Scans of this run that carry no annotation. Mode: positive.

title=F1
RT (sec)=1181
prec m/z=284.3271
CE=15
n	Mass	INTENSITY (%)
1	284.327	100
2	240.227	13
3	236.749	10
4	225.267	9
5	208.782	8
6	164.911	8
7	160.835	8
8	216.110	8
9	208.798	6
10	119.859	6
11	214.178	6
12	76.887	6
13	219.098	6
14	236.745	5

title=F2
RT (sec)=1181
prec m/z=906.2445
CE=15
n	Mass	INTENSITY (%)
1	355.065	100
2	341.011	70
3	429.085	64
4	147.063	54
5	281.049	47
6	906.249	43
7	221.081	39
8	430.082	37
9	429.075	28
10	144.060	27
11	356.068	26
12	266.996	24
13	207.032	21
14	342.012	19

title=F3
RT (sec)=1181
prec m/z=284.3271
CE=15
n	Mass	INTENSITY (%)
1	284.329	100
2	272.030	42
3	161.083	32
4	105.971	30
5	250.961	28
6	56.062	27
7	214.117	25
8	257.056	23
9	112.896	23
10	128.048	23
11	116.931	21
12	267.995	18
13	243.171	17
14	250.981	17

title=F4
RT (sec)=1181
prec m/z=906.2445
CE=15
n	Mass	INTENSITY (%)
1	341.013	100
2	355.065	90
3	221.082	72
4	281.049	53
5	906.244	53
6	266.997	27
7	430.086	26
8	429.079	20
9	431.083	19
10	429.088	18
11	147.066	18
12	430.077	17
13	282.048	14
14	356.064	14

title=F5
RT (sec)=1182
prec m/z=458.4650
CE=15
n	Mass	INTENSITY (%)
1	458.464	100
2	366.404	32
3	212.234	19
4	367.409	14
5	91.054	6
6	397.311	3
7	367.398	2
8	287.826	2
9	324.981	2
10	307.125	2
11	198.220	2
12	305.763	2
13	149.044	2
14	341.010	2

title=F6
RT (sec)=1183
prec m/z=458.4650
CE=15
n	Mass	INTENSITY (%)
1	458.465	100
2	366.401	49
3	212.234	33
4	367.403	15
5	212.241	7
6	367.415	3
7	414.166	3
8	198.217	3
9	187.200	3
10	307.077	3
11	275.086	3
12	367.035	3
13	58.064	3
14	80.947	2

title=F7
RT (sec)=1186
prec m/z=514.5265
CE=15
n	Mass	INTENSITY (%)
1	514.528	100
2	422.465	56
3	240.263	13
4	423.467	9
5	91.054	3
6	240.270	3
7	226.248	3
8	366.389	3
9	241.269	2

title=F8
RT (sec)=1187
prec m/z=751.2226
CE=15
n	Mass	INTENSITY (%)
1	751.222	100
2	657.165	37
3	147.104	31
4	592.283	31
5	673.580	29
6	459.921	28
7	545.112	25
8	350.176	24
9	493.106	20
10	530.546	20
11	553.858	20
12	517.624	19
13	546.471	16
14	323.875	15

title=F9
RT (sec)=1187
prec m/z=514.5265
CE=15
n	Mass	INTENSITY (%)
1	514.527	100
2	422.466	59
3	240.265	35
4	423.471	11
5	241.270	8
6	226.249	7
7	347.151	6
8	423.478	3
9	471.124	3
10	424.468	2

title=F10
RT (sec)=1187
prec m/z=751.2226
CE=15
n	Mass	INTENSITY (%)
1	707.063	100
2	546.193	66
3	751.220	58
4	209.117	53
5	282.268	51
6	564.613	43
7	678.104	43
8	477.149	41
9	266.277	39
10	222.071	38
11	403.155	38
12	421.978	32
13	100.075	30
14	673.607	27

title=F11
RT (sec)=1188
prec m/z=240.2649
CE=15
n	Mass	INTENSITY (%)
1	240.265	100
2	163.122	20
3	191.069	19
4	147.907	15
5	191.000	14
6	82.961	13
7	201.780	13
8	171.815	12
9	219.938	11
10	110.923	9
11	57.988	9
12	62.932	9
13	100.104	8
14	153.085	7

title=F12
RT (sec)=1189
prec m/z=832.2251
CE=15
n	Mass	INTENSITY (%)
1	355.065	100
2	356.065	50
3	281.047	44
4	221.080	38
5	355.057	32
6	832.227	31
7	266.994	29
8	341.013	25
9	415.031	18
10	283.046	18
11	429.076	16
12	207.032	16
13	357.061	14
14	400.976	13

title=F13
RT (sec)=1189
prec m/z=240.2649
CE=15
n	Mass	INTENSITY (%)
1	240.265	100
2	208.090	20
3	213.074	8
4	181.167	7
5	73.047	6
6	101.113	5
7	137.108	5
8	224.214	5

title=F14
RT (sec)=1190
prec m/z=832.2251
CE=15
n	Mass	INTENSITY (%)
1	355.065	100
2	281.047	76
3	221.081	51
4	356.063	34
5	341.011	32
6	266.995	27
7	73.047	26
8	832.235	25
9	147.061	24
10	832.218	19
11	429.075	17
12	207.030	15
13	267.001	13
14	282.049	11

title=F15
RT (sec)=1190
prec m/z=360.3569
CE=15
n	Mass	INTENSITY (%)
1	360.357	100
2	268.295	45
3	91.053	17
4	269.299	14

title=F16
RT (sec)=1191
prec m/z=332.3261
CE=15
n	Mass	INTENSITY (%)
1	332.326	100
2	240.265	44
3	91.053	18
4	241.268	10

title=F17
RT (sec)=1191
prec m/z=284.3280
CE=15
n	Mass	INTENSITY (%)
1	284.327	100
2	237.961	10
3	82.072	9
4	280.723	9
5	76.064	9
6	159.129	8
7	127.123	7
8	117.877	7
9	248.777	7
10	268.299	7
11	209.129	6
12	132.009	6
13	87.051	6
14	228.107	6

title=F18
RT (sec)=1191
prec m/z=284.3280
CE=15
n	Mass	INTENSITY (%)
1	284.327	100
2	198.050	6
3	266.016	6
4	140.891	5
5	227.136	4
6	117.112	4
7	134.938	4
8	156.904	4
9	192.113	4
10	107.060	3
11	88.115	3
12	79.888	3
13	143.073	3
14	241.065	3

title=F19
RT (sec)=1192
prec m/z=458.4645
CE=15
n	Mass	INTENSITY (%)
1	458.463	100
2	366.403	52
3	212.234	30
4	289.117	21
5	367.406	13
6	91.053	11
7	213.238	7
8	400.342	4
9	133.106	3
10	58.064	2

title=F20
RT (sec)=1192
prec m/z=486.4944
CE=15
n	Mass	INTENSITY (%)
1	486.497	100
2	394.432	53
3	395.440	31
4	394.440	24
5	240.266	19
6	212.235	16
7	91.054	8
8	213.239	5
9	241.271	3
10	352.161	3
11	395.339	3
12	365.134	3
13	261.865	2
14	444.165	2

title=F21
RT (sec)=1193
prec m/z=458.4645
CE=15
n	Mass	INTENSITY (%)
1	458.466	100
2	366.404	65
3	212.234	28
4	367.409	14
5	91.053	9
6	213.236	4
7	213.242	4
8	358.333	3

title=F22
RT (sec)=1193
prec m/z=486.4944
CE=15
n	Mass	INTENSITY (%)
1	486.496	100
2	394.433	37
3	395.436	15
4	212.234	12
5	240.264	10
6	213.237	4
7	212.242	4
8	305.824	3
9	333.935	3
10	241.804	3
11	330.310	3
12	240.271	2
13	112.892	2
14	385.952	2

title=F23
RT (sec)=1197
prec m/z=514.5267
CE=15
n	Mass	INTENSITY (%)
1	514.528	100
2	422.465	45
3	240.265	24
4	423.471	17
5	160.953	5
6	485.069	4
7	241.268	3
8	212.232	2
9	499.475	2
10	91.055	2

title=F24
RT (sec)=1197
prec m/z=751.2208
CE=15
n	Mass	INTENSITY (%)
1	751.221	100
2	691.410	87
3	717.240	83
4	560.027	80
5	382.363	71
6	669.232	71
7	627.859	69
8	708.476	69
9	582.952	65
10	573.224	58
11	339.292	56
12	611.356	54
13	419.799	51
14	177.897	47

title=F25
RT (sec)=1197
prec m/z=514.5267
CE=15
n	Mass	INTENSITY (%)
1	514.527	100
2	422.468	38
3	240.265	18
4	423.464	10
5	423.473	8
6	424.475	3
7	226.249	3
8	91.053	2
9	242.274	2
10	425.478	2
11	424.086	2

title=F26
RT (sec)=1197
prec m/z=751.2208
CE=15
n	Mass	INTENSITY (%)
1	751.226	100
2	158.813	49
3	59.059	24
4	526.215	23
5	168.171	22
6	735.735	19
7	129.092	18
8	682.984	17
9	700.712	17
10	302.200	14
11	354.928	14
12	468.206	13
13	674.758	12
14	400.963	12

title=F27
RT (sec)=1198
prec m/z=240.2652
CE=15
n	Mass	INTENSITY (%)
1	240.264	100
2	155.153	14
3	158.973	7
4	200.110	7
5	84.079	6
6	109.867	5
7	174.143	5
8	67.054	4
9	165.060	4

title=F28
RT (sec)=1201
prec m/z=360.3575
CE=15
n	Mass	INTENSITY (%)
1	360.357	100
2	268.295	39
3	91.054	11
4	269.299	11
5	54.014	4

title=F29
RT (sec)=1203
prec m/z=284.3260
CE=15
n	Mass	INTENSITY (%)
1	284.327	100
2	218.126	11
3	134.938	11
4	184.957	11
5	116.932	10
6	91.053	8
7	164.979	7
8	178.959	7
9	266.994	7
10	173.108	6
11	229.024	6
12	226.210	5
13	250.968	5
14	239.135	3

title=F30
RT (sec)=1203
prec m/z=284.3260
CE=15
n	Mass	INTENSITY (%)
1	284.329	100
2	284.323	92
3	268.090	21
4	231.157	19
5	253.945	16
6	206.075	13
7	266.998	13
8	266.248	13
9	119.062	12
10	109.064	12
11	149.076	11
12	98.974	10
13	177.160	10
14	241.093	10

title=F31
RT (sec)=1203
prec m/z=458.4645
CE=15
n	Mass	INTENSITY (%)
1	458.464	100
2	366.403	49
3	212.232	34
4	367.405	17
5	367.413	5
6	198.220	5
7	368.407	2
8	213.235	2

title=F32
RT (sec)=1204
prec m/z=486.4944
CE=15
n	Mass	INTENSITY (%)
1	486.496	100
2	394.433	41
3	240.266	14
4	212.234	13
5	395.435	9
6	91.053	6
7	212.241	4
8	241.264	3
9	348.044	3
10	226.246	3
11	212.222	3
12	360.207	3
13	424.777	3
14	371.158	2

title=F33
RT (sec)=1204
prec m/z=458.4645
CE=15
n	Mass	INTENSITY (%)
1	458.465	100
2	366.403	63
3	212.235	28
4	367.406	16
5	91.056	5
6	58.066	4
7	291.008	3
8	213.236	3

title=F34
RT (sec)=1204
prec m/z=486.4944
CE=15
n	Mass	INTENSITY (%)
1	486.497	100
2	394.433	39
3	395.437	16
4	240.266	11
5	212.236	8
6	213.241	4
7	328.955	4
8	212.226	3
9	198.216	3
10	91.052	2
11	472.324	2
12	394.688	2
13	396.088	2
14	454.331	2

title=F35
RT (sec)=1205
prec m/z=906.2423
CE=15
n	Mass	INTENSITY (%)
1	341.012	100
2	355.065	77
3	221.082	60
4	429.082	48
5	906.247	43
6	430.081	42
7	281.046	39
8	356.066	33
9	147.064	33
10	142.897	32
11	207.028	27
12	282.048	21
13	342.014	20
14	343.011	16

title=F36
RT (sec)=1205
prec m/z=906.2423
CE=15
n	Mass	INTENSITY (%)
1	429.081	100
2	341.015	91
3	355.063	90
4	281.047	57
5	221.081	47
6	356.067	36
7	207.029	33
8	906.249	31
9	430.084	22
10	266.995	20
11	342.013	19
12	357.056	15
13	281.055	13
14	343.006	13

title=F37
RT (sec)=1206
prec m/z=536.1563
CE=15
n	Mass	INTENSITY (%)
1	281.047	100
2	147.064	37
3	282.047	28
4	415.031	23
5	326.961	13
6	503.099	12
7	283.048	12
8	505.106	9
9	447.270	9
10	366.138	7
11	249.988	6
12	416.033	6
13	207.027	6
14	265.020	6

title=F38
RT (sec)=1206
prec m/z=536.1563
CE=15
n	Mass	INTENSITY (%)
1	281.047	100
2	147.063	27
3	282.048	26
4	341.014	18
5	265.017	16
6	283.046	14
7	326.963	14
8	148.067	12
9	207.027	12
10	149.043	11
11	415.020	11
12	282.039	11
13	327.958	10
14	416.027	10

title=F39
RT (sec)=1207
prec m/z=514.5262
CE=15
n	Mass	INTENSITY (%)
1	514.526	100
2	422.465	34
3	423.467	19
4	240.265	18
5	422.476	7
6	241.270	5
7	424.479	4
8	226.249	3
9	91.053	3
10	346.136	2
11	254.095	2
12	424.171	2
13	423.694	1

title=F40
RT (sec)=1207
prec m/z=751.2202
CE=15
n	Mass	INTENSITY (%)
1	751.218	100
2	167.951	33
3	257.114	21
4	691.999	20
5	715.397	20
6	288.187	19
7	571.061	19
8	604.187	16
9	630.531	15
10	536.504	15
11	529.292	14
12	555.928	12
13	233.182	11
14	451.196	11

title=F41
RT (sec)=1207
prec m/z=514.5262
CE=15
n	Mass	INTENSITY (%)
1	514.526	100
2	422.466	40
3	240.264	28
4	423.468	13
5	303.767	3
6	441.203	3
7	241.266	2
8	345.128	2

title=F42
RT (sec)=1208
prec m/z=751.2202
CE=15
n	Mass	INTENSITY (%)
1	751.223	100
2	321.099	41
3	519.983	32
4	96.086	30
5	596.518	29
6	268.296	19
7	749.656	19
8	495.435	19
9	641.794	19
10	274.150	18
11	672.774	18
12	342.696	17
13	634.858	17
14	445.031	16

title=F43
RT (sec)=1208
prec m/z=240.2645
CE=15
n	Mass	INTENSITY (%)
1	240.265	100
2	222.072	12
3	131.927	11
4	199.068	10
5	210.899	9
6	140.143	9
7	87.048	8
8	76.971	8
9	146.843	8
10	215.078	8
11	165.864	8
12	175.103	6
13	231.966	6
14	69.880	6

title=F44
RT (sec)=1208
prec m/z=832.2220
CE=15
n	Mass	INTENSITY (%)
1	355.063	100
2	281.046	66
3	221.081	30
4	341.012	28
5	832.225	28
6	282.047	24
7	356.061	23
8	266.996	18
9	147.065	16
10	429.083	14
11	207.029	12
12	326.965	9
13	357.056	9
14	267.995	8

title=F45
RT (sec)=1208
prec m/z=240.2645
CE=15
n	Mass	INTENSITY (%)
1	240.265	100
2	222.080	10
3	79.055	8
4	225.069	8
5	114.125	5
6	95.059	4
7	214.035	4

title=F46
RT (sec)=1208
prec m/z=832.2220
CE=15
n	Mass	INTENSITY (%)
1	355.063	100
2	281.047	67
3	221.080	23
4	832.227	21
5	341.014	19
6	356.061	17
7	207.031	15
8	282.046	13
9	266.995	12
10	357.062	12
11	356.068	11
12	429.080	10
13	222.082	9
14	73.046	8

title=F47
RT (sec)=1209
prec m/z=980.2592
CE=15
n	Mass	INTENSITY (%)
1	281.047	100
2	429.083	54
3	341.013	53
4	355.065	41
5	282.045	38
6	221.079	35
7	980.254	26
8	266.994	15
9	430.082	14
10	147.061	14
11	343.010	14
12	356.063	13
13	503.100	13
14	207.027	12

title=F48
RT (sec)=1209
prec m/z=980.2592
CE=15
n	Mass	INTENSITY (%)
1	281.046	100
2	355.063	60
3	980.260	47
4	341.011	38
5	221.081	35
6	282.047	27
7	429.085	22
8	503.096	17
9	147.066	16
10	416.032	16
11	430.077	13
12	343.014	12
13	357.060	9
14	356.066	9

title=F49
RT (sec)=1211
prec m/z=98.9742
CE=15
n	Mass	INTENSITY (%)
1	67.862	100
2	92.141	82

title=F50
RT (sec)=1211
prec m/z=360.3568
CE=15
n	Mass	INTENSITY (%)
1	360.356	100
2	268.295	39
3	91.053	14
4	269.299	8
5	269.305	2

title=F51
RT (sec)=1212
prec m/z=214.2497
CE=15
n	Mass	INTENSITY (%)
1	159.210	100
2	59.061	69
3	156.082	49
4	116.059	41
5	154.932	36
6	188.048	25

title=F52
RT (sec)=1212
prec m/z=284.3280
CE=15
n	Mass	INTENSITY (%)
1	284.327	100
2	226.248	4
3	254.171	4
4	225.087	2
5	230.073	2
6	210.097	2
7	185.969	2
8	188.065	2
9	222.931	1

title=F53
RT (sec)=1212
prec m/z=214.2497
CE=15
n	Mass	INTENSITY (%)
1	134.968	100
2	214.250	89
3	199.085	74
4	133.931	69
5	187.036	54
6	158.054	52
7	157.102	41

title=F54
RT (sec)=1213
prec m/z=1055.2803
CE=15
n	Mass	INTENSITY (%)
1	355.065	100
2	281.048	71
3	221.082	70
4	341.011	45
5	1055.280	45
6	429.083	28
7	430.087	23
8	429.074	23
9	207.030	23
10	343.007	20
11	266.994	19
12	356.069	18
13	415.030	17
14	357.056	17

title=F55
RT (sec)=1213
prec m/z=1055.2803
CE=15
n	Mass	INTENSITY (%)
1	355.066	100
2	281.045	89
3	221.079	62
4	1055.277	59
5	429.081	36
6	356.068	35
7	266.991	32
8	342.016	26
9	282.046	24
10	207.029	20
11	222.083	17
12	431.079	16
13	430.085	16
14	503.089	16

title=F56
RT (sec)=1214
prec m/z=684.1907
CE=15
n	Mass	INTENSITY (%)
1	341.013	100
2	429.084	51
3	207.029	47
4	221.081	45
5	355.063	32
6	147.062	27
7	281.046	27
8	430.084	26
9	356.065	20
10	266.994	19
11	342.013	18
12	684.197	16
13	400.978	14
14	343.009	14

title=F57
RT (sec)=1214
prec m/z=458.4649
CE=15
n	Mass	INTENSITY (%)
1	458.467	100
2	366.403	66
3	212.233	27
4	367.408	24
5	433.832	6
6	213.242	5
7	424.190	3

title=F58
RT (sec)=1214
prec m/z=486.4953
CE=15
n	Mass	INTENSITY (%)
1	486.495	100
2	394.434	45
3	240.263	22
4	394.443	10
5	198.220	7
6	91.054	5
7	404.412	5
8	395.429	5
9	395.441	3
10	392.354	3
11	223.217	3
12	394.792	2
13	331.217	2
14	395.130	2

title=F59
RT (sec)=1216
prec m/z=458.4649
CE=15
n	Mass	INTENSITY (%)
1	458.463	100
2	366.405	58
3	212.234	42
4	367.406	9
5	213.238	8
6	198.219	8
7	368.410	4
8	213.234	4
9	390.953	3
10	157.103	2

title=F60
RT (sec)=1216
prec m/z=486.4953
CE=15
n	Mass	INTENSITY (%)
1	486.497	100
2	394.434	67
3	212.237	15
4	241.270	12
5	395.442	9
6	240.264	8
7	213.241	4
8	395.430	3
9	282.011	3
10	226.250	3

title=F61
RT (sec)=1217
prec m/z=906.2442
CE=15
n	Mass	INTENSITY (%)
1	341.012	100
2	429.083	91
3	355.065	77
4	281.046	58
5	221.080	54
6	207.028	51
7	906.249	50
8	266.992	46
9	356.063	37
10	357.062	31
11	430.080	25
12	222.080	22
13	400.975	22
14	282.048	21

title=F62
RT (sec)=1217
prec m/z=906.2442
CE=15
n	Mass	INTENSITY (%)
1	355.065	100
2	341.013	96
3	281.047	75
4	429.081	71
5	221.082	61
6	266.997	51
7	906.247	50
8	342.012	46
9	430.082	42
10	207.030	25
11	356.062	22
12	147.065	22
13	357.060	17
14	282.048	17

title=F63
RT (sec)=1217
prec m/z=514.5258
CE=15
n	Mass	INTENSITY (%)
1	514.526	100
2	422.466	42
3	240.266	19
4	423.466	11
5	91.052	2
6	241.270	2
7	332.133	2
8	166.022	2
9	423.377	2
10	311.894	2

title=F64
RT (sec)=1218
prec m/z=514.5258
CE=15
n	Mass	INTENSITY (%)
1	514.526	100
2	422.460	25
3	240.265	24
4	422.469	18
5	423.469	16
6	241.268	5
7	268.296	3
8	227.256	3
9	424.369	2
10	103.059	2
11	422.044	2
12	394.377	2
13	303.130	1
14	408.156	1

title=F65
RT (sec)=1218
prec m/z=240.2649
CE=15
n	Mass	INTENSITY (%)
1	240.264	100
2	199.094	17
3	172.111	15
4	109.961	14
5	214.077	13
6	127.891	10
7	117.977	9
8	151.936	9
9	160.029	8
10	160.085	8
11	95.912	8
12	170.094	8
13	126.054	7
14	237.161	7

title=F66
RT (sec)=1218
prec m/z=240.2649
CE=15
n	Mass	INTENSITY (%)
1	240.263	100
2	230.882	8
3	176.117	7
4	180.172	6
5	121.028	6
6	86.058	5
7	147.075	5
8	158.008	4
9	190.997	4

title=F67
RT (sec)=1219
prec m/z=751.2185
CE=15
n	Mass	INTENSITY (%)
1	274.997	100
2	652.809	93
3	397.123	86
4	421.308	78
5	447.461	78
6	541.155	78
7	378.296	72
8	504.961	68
9	638.499	67
10	667.662	63
11	372.651	62
12	751.219	60
13	322.707	57
14	548.237	57

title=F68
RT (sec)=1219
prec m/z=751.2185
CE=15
n	Mass	INTENSITY (%)
1	751.224	100
2	456.706	53
3	658.374	53
4	484.356	50
5	597.984	46
6	615.710	46
7	668.693	43
8	423.517	41
9	624.320	40
10	227.201	37
11	723.585	37
12	136.116	36
13	255.911	36
14	530.464	35

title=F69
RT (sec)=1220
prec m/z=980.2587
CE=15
n	Mass	INTENSITY (%)
1	281.045	100
2	429.082	76
3	355.064	67
4	980.260	43
5	221.078	42
6	341.009	38
7	430.082	35
8	147.064	28
9	281.051	27
10	207.029	26
11	221.084	25
12	504.098	25
13	222.082	19
14	282.050	18

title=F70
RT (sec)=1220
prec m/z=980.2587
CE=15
n	Mass	INTENSITY (%)
1	281.047	100
2	355.063	86
3	429.081	66
4	221.082	64
5	980.265	63
6	341.011	59
7	342.014	30
8	207.029	29
9	282.047	25
10	147.062	19
11	415.027	17
12	430.080	16
13	343.010	16
14	503.101	15

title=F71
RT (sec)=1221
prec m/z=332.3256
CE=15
n	Mass	INTENSITY (%)
1	332.326	100
2	240.265	49
3	91.053	22
4	241.268	9
5	92.057	3

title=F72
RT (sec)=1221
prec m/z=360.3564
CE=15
n	Mass	INTENSITY (%)
1	360.356	100
2	268.294	39
3	91.053	12
4	269.298	9
5	269.305	2

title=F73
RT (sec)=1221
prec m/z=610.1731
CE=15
n	Mass	INTENSITY (%)
1	355.065	100
2	266.994	82
3	221.080	62
4	281.048	48
5	356.066	45
6	147.064	32
7	400.974	26
8	357.060	26
9	415.034	21
10	610.173	14
11	282.043	14
12	357.071	13
13	265.013	13
14	73.046	12

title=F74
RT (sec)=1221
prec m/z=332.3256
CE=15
n	Mass	INTENSITY (%)
1	332.326	100
2	240.265	44
3	91.053	17
4	241.268	9

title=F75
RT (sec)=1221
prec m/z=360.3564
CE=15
n	Mass	INTENSITY (%)
1	360.356	100
2	268.295	44
3	91.053	16
4	269.299	6
5	270.304	2

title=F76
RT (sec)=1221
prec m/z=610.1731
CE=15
n	Mass	INTENSITY (%)
1	355.064	100
2	266.994	43
3	281.048	25
4	147.062	18
5	221.080	17
6	356.065	17
7	610.177	16
8	357.057	15
9	267.992	14
10	282.047	9
11	400.983	9
12	268.996	8
13	401.982	7
14	326.961	7

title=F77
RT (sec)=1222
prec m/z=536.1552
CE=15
n	Mass	INTENSITY (%)
1	281.046	100
2	147.063	34
3	282.046	30
4	221.080	23
5	326.964	21
6	265.017	19
7	503.099	17
8	341.007	14
9	283.042	13
10	416.031	11
11	504.099	11
12	207.027	9
13	342.948	9
14	312.806	9

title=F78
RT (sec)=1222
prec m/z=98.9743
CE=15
n	Mass	INTENSITY (%)
1	64.000	100
2	84.487	78
3	75.803	77
4	71.959	56
5	58.979	54

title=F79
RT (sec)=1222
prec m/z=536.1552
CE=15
n	Mass	INTENSITY (%)
1	281.045	100
2	282.048	34
3	326.965	21
4	207.030	21
5	147.065	17
6	327.963	15
7	415.029	15
8	148.884	14
9	342.014	14
10	147.061	14
11	282.038	12
12	283.046	12
13	266.023	11
14	265.018	11

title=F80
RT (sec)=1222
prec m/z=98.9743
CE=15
n	Mass	INTENSITY (%)
1	87.964	100
2	52.821	59

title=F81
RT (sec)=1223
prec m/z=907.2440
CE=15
n	Mass	INTENSITY (%)
1	429.081	100
2	221.081	77
3	355.062	77
4	907.242	58
5	341.011	56
6	430.083	56
7	431.079	54
8	281.046	54
9	356.067	47
10	266.996	38
11	147.062	35
12	356.061	35
13	343.013	24
14	357.059	23

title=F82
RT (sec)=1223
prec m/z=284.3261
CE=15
n	Mass	INTENSITY (%)
1	284.329	100
2	121.078	20
3	106.929	19
4	165.110	12
5	250.970	12
6	215.139	11
7	181.168	11
8	253.947	11
9	258.860	10
10	62.970	9
11	250.965	9
12	171.066	9
13	128.068	7
14	58.064	7

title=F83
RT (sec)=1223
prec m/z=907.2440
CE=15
n	Mass	INTENSITY (%)
1	221.080	100
2	281.046	98
3	341.011	97
4	355.065	94
5	429.079	66
6	207.028	43
7	343.009	43
8	429.087	41
9	342.013	39
10	430.087	38
11	907.253	37
12	431.078	35
13	266.995	27
14	356.058	22

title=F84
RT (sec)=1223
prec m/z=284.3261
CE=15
n	Mass	INTENSITY (%)
1	284.329	100
2	231.772	12
3	268.986	9
4	134.067	8
5	224.909	7
6	184.954	6
7	241.186	5
8	159.100	5
9	175.902	5
10	224.916	5
11	229.851	5
12	251.969	5
13	166.049	4
14	107.878	4

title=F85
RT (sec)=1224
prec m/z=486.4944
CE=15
n	Mass	INTENSITY (%)
1	486.494	100
2	394.433	52
3	395.439	15
4	240.264	13
5	212.232	12
6	241.266	5
7	91.055	4
8	332.271	4
9	226.246	4
10	397.450	4
11	338.968	3
12	327.812	3
13	264.888	3
14	396.439	3

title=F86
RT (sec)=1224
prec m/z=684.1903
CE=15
n	Mass	INTENSITY (%)
1	341.012	100
2	429.081	50
3	355.063	45
4	342.013	41
5	221.079	36
6	684.193	34
7	207.029	33
8	147.062	28
9	343.010	25
10	281.046	21
11	266.996	20
12	430.080	20
13	209.026	13
14	324.977	12

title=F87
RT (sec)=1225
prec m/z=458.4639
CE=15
n	Mass	INTENSITY (%)
1	458.465	100
2	366.404	55
3	212.234	36
4	367.407	11
5	416.830	3
6	316.171	2

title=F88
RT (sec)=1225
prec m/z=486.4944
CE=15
n	Mass	INTENSITY (%)
1	486.494	100
2	394.435	32
3	240.263	13
4	212.234	9
5	395.440	8
6	241.269	4
7	395.431	4
8	232.133	4
9	337.194	3
10	91.054	3
11	387.037	2
12	304.690	2
13	183.082	2
14	457.199	2

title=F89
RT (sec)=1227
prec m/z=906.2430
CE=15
n	Mass	INTENSITY (%)
1	429.081	100
2	355.063	95
3	341.012	79
4	221.081	63
5	281.047	53
6	906.247	47
7	356.062	35
8	342.010	30
9	431.081	27
10	221.087	23
11	266.994	23
12	430.079	23
13	415.026	16
14	430.087	14

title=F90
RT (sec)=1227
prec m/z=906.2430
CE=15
n	Mass	INTENSITY (%)
1	429.084	100
2	221.083	79
3	341.011	72
4	355.062	51
5	281.047	50
6	906.244	47
7	266.993	43
8	430.084	41
9	147.063	39
10	207.030	38
11	355.071	30
12	356.061	24
13	282.047	22
14	342.011	22

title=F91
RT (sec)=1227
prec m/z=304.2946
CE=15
n	Mass	INTENSITY (%)
1	304.295	100
2	212.234	58
3	91.053	29
4	213.238	7
5	175.215	3

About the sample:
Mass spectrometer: Waters SYNAPT G2-S
